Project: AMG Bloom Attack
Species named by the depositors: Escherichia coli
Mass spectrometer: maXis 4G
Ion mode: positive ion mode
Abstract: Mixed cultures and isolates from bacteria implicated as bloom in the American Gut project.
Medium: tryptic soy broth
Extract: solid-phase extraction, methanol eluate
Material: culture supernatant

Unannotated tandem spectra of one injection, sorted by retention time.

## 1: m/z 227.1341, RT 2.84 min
'86.0799','329'
'87.0824','46'
'98.0811','11'
'112.0900','13'
'114.0718','64'
'126.0825','17'
'154.0178','10'
'154.0595','14'
'154.1092','11'
'154.1308','50'
'181.0694','26'
'182.0629','11'
'182.1216','158'
'183.0302','11'
'183.0519','20'
'183.1280','28'
'185.0692','14'
'198.0796','21'
'199.0540','13'
'199.1421','188'
'200.1411','13'
'227.1343','1000'

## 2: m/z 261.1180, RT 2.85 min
'86.0826','169'
'91.0405','37'
'103.0378','54'
'105.0514','39'
'113.0149','23'
'114.0254','53'
'114.0717','60'
'119.0566','22'
'120.0605','1000'
'121.0627','79'
'131.0260','20'
'132.0575','29'
'188.1109','152'
'189.1137','30'
'216.1044','157'
'217.1074','23'
'233.1274','246'
'234.1210','31'
'261.1185','771'

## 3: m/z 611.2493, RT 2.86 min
'86.0830','159'
'120.0612','317'
'169.1060','268'
'171.1225','302'
'174.0380','857'
'195.0822','148'
'197.0963','259'
'199.0762','140'
'199.1118','559'
'217.0978','216'
'227.0675','243'
'245.0751','1000'
'246.0800','112'
'259.1131','264'
'287.1047','633'
'296.1492','195'
'298.1663','146'
'342.1254','229'
'344.1267','709'
'395.2003','168'
'455.1931','142'
'583.2294','399'

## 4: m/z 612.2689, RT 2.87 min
'120.0631','138'
'169.1093','101'
'171.1254','257'
'174.0417','714'
'197.1010','120'
'199.0804','115'
'199.1159','581'
'217.1026','122'
'227.0710','247'
'245.0801','650'
'246.0841','104'
'259.1196','384'
'287.1103','1000'
'288.1124','157'
'298.1716','215'
'342.1343','162'
'344.1335','697'
'345.1374','135'
'395.2096','107'
'455.2011','118'
'583.2436','351'
'584.2466','107'

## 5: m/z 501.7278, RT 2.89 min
'86.0858','505'
'116.0555','139'
'120.0666','247'
'127.0705','94'
'136.0598','434'
'155.0624','182'
'183.1274','127'
'185.1418','414'
'186.1464','90'
'213.1345','345'
'214.1338','56'
'217.1078','294'
'229.1286','1000'
'230.1310','107'
'233.1012','64'
'245.1009','167'
'286.1444','142'
'376.1791','71'
'383.1840','416'
'384.1833','68'
'399.1555','212'
'408.1423','66'

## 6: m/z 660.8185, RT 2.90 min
'86.0876','83'
'101.0609','53'
'120.0688','75'
'169.1171','220'
'195.0947','49'
'197.1090','230'
'199.0890','115'
'217.1126','67'
'227.0812','278'
'229.0972','71'
'245.1024','69'
'296.1687','237'
'326.1417','53'
'342.1492','91'
'344.1491','1000'
'345.1514','189'
'395.2279','191'
'425.2247','77'
'425.7260','55'
'455.2209','58'
'583.2701','181'
'584.2691','53'

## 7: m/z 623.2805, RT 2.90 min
'86.0876','54'
'120.0691','47'
'156.0870','38'
'167.0646','48'
'183.1301','37'
'212.0823','275'
'213.0849','34'
'217.1120','32'
'229.1328','1000'
'230.0917','47'
'230.1360','124'
'281.1229','205'
'309.1155','99'
'343.1659','33'
'395.1546','182'
'440.2088','130'
'441.2093','31'
'447.1840','43'
'492.1988','45'
'606.2568','244'
'607.2565','59'
'623.2784','38'

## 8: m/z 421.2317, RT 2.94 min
'151.1180','606'
'152.1208','52'
'179.1125','129'
'207.1061','1000'
'208.1093','136'
'215.1318','712'
'216.1362','71'

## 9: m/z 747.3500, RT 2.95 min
'86.0939','241'
'116.0673','158'
'120.0761','121'
'136.0702','180'
'183.1431','78'
'229.1479','155'
'231.1057','83'
'233.1214','1000'
'234.1245','149'
'245.1095','72'
'261.1154','346'
'263.1299','97'
'279.1226','99'
'360.1791','146'
'376.1758','958'
'377.1771','139'
'469.2314','306'
'470.2323','85'
'604.2938','278'
'605.2973','102'
'632.2910','280'
'633.2933','74'

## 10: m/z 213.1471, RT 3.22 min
'84.9582','13'
'86.0965','37'
'90.9004','15'
'95.0786','19'
'97.0648','13'
'98.0591','17'
'123.0825','15'
'131.0673','19'
'133.0878','14'
'135.0729','19'
'154.0748','14'
'162.0146','42'
'171.0371','19'
'182.0135','14'
'184.1519','14'
'185.1031','13'
'191.0901','25'
'195.1317','13'
'196.0799','13'
'198.1074','15'
'201.9260','19'
'213.1459','1000'

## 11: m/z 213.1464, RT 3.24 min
'86.0976','89'
'91.0550','56'
'98.0612','57'
'114.0891','69'
'123.0801','42'
'133.9912','54'
'140.0541','33'
'140.1247','59'
'140.1429','62'
'167.0713','33'
'185.1619','31'
'211.1234','24'
'213.1462','1000'

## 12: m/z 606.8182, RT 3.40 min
'127.0853','62'
'136.0748','569'
'154.1246','61'
'155.0813','123'
'183.1461','59'
'213.0880','67'
'217.1327','90'
'227.1016','82'
'229.1548','59'
'230.1127','1000'
'231.1133','138'
'245.1285','85'
'337.2267','141'
'342.1769','80'
'344.1823','210'
'345.1840','86'
'365.2177','203'
'472.2463','110'
'581.3519','62'
'583.3188','104'
'584.3254','64'
'594.3234','120'
